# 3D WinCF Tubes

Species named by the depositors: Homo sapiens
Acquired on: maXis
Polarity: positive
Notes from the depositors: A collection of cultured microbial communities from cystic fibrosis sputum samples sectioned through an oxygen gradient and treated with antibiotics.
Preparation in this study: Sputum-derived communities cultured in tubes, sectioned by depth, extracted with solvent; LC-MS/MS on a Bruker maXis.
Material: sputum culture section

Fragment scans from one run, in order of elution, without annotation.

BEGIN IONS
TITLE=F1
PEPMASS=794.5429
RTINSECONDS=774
127.0933 176
130.0967 394
132.0981 255
495.2593 266
551.3260 414
552.3344 205
607.3879 614
608.3866 196
653.5403 167
663.4543 999
664.4534 158
665.4427 220
790.5454 220
791.5842 172
END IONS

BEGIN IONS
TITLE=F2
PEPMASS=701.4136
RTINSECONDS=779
95.0857 170
184.0726 999
184.1064 136
235.0634 208
253.0691 234
263.0927 157
369.1955 131
408.2251 141
535.0482 167
560.3535 136
561.5040 167
587.2980 139
663.4600 177
701.4156 372
END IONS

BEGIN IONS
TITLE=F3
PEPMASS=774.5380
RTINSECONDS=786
81.0652 166
110.0693 516
111.0867 391
112.0821 182
115.0846 169
145.9977 193
184.0722 999
195.0001 243
217.1031 188
223.2024 222
311.2852 188
715.3359 169
772.5411 272
772.5983 177
END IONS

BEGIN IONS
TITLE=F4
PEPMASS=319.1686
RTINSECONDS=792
104.0472 106
107.0612 231
178.1061 94
212.1095 156
213.1134 517
214.1191 164
236.1072 153
237.1143 372
238.1119 130
273.1137 104
278.1424 211
302.1365 147
303.1464 103
319.1674 999
END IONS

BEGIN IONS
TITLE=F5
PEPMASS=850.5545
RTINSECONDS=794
146.9787 216
184.0732 652
185.0780 229
216.9246 196
577.5146 303
599.5049 276
723.4871 392
724.5015 343
780.5596 209
782.5649 999
783.5694 385
784.5787 294
792.6185 205
794.6083 249
END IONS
